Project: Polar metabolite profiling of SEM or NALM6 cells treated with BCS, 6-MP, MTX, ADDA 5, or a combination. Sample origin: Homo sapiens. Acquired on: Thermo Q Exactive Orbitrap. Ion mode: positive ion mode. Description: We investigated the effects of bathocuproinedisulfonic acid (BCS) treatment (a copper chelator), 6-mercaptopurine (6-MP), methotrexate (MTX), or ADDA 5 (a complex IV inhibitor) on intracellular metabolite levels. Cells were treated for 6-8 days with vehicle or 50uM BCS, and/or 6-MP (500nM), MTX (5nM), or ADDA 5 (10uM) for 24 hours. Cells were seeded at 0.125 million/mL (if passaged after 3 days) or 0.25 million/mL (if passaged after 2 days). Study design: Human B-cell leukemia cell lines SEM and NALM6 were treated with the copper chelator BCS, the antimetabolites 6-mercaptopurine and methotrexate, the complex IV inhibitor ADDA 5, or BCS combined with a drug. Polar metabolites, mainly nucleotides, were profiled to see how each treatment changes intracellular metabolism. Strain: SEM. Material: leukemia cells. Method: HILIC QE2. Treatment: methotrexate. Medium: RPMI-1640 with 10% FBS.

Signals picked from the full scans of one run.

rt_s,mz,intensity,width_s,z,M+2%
452,187.071,2.1e6,16,1,-
452,192.087,1.9e6,16,-,-
452,322.076,1.8e6,18,-,-
452,382.134,1.7e6,18,-,-
452,206.102,1.6e6,16,1,-
454,245.065,2.6e7,16,1,1
454,98.071,1.5e7,4,-,-
454,145.100,7.3e6,12,-,-
454,136.076,5.8e6,13,-,-
454,165.055,4.0e6,13,1,-
454,130.068,3.1e6,12,-,-
454,454.177,2.6e6,12,1,7
454,123.044,2.2e6,12,1,-
454,127.076,2.1e6,12,-,-
454,444.150,2.0e6,12,1,-
454,227.055,1.6e6,16,-,-
454,156.074,1.5e6,12,-,-
457,192.108,2.0e7,12,-,-
457,182.081,1.3e7,12,1,-
457,256.093,5.6e6,15,1,-
457,174.085,5.4e6,13,-,-
457,219.098,2.3e6,13,1,-
457,188.101,1.7e6,12,-,-
458,189.087,1.0e7,10,1,-
458,285.058,3.8e6,16,-,-
458,208.045,2.7e6,13,-,-
459,171.077,4.8e6,13,1,-
459,217.082,2.7e6,24,1,-
459,292.102,2.5e6,28,1,-
464,98.071,1.5e7,7,1,-
465,116.071,9.1e6,15,-,-
465,85.076,2.1e6,16,-,-
465,101.071,1.7e6,9,-,-
465,122.084,1.6e6,15,-,-
468,145.100,1.7e6,12,-,-
470,162.113,8.7e6,10,1,-
471,122.081,6.2e6,12,1,-
471,278.087,5.2e6,15,1,-
471,414.006,4.7e6,6,-,-
471,250.092,3.8e6,25,1,-
471,146.118,2.3e6,10,-,-
471,307.066,2.2e6,13,1,-
471,185.092,1.6e6,16,-,-
471,191.103,1.5e6,15,-,-
476,230.027,8.6e6,22,-,-
476,274.103,5.4e6,18,1,-
476,208.045,4.2e6,22,1,-
476,190.035,3.0e6,22,1,-
476,156.029,2.7e6,15,1,-
476,248.076,1.5e6,19,1,-
476,318.079,1.5e6,15,1,-
476,147.029,1.5e6,24,-,-
479,124.087,3.1e7,4,1,-
480,98.071,2.7e6,6,-,-
482,229.082,5.7e6,16,1,-
483,118.086,4.5e6,7,-,-
483,232.081,2.7e6,21,1,-
483,162.076,2.3e6,21,1,-
485,120.066,8.7e6,7,1,-
486,249.108,8.7e6,9,1,-
486,329.061,3.1e6,9,1,-
486,261.108,2.4e6,10,1,-
491,124.087,6.3e7,7,-,-
491,98.071,1.6e7,7,-,-
491,166.053,1.4e7,15,1,-
491,172.067,1.7e6,13,-,-
493,149.027,2.0e6,13,-,-
495,225.048,3.3e6,10,1,-
495,256.045,1.8e6,19,-,-
498,166.053,5.7e6,6,-,-
499,203.066,8.8e7,12,1,1
499,185.056,5.5e7,12,1,1
499,167.045,3.0e7,10,1,-
499,137.035,2.6e7,10,1,1
499,178.071,9.6e6,7,1,-
499,247.057,7.5e6,7,1,-
499,155.045,6.3e6,12,1,-
499,235.092,4.6e6,9,1,-
499,187.071,4.6e6,12,1,-
499,121.040,2.5e6,10,-,-
499,139.050,2.5e6,12,1,-
499,247.092,2.0e6,12,1,-
499,269.039,2.0e6,7,-,-
499,123.055,1.5e6,12,-,-
501,323.012,8.2e6,9,1,8
501,217.082,8.2e6,12,1,-
501,319.005,6.2e6,7,1,9
504,124.087,8.5e7,10,1,-
508,98.071,2.1e7,9,-,-
513,202.035,2.0e7,10,1,1
514,192.050,3.5e7,24,1,1
514,219.097,1.2e7,16,1,-
514,257.076,5.9e6,10,1,-
514,304.066,4.2e6,9,1,-
514,166.071,2.6e6,18,-,-
514,293.097,2.4e6,22,1,-
514,319.077,2.1e6,9,1,-
514,236.076,1.8e6,28,-,-
514,156.029,1.8e6,19,-,-
514,276.071,1.6e6,19,1,-
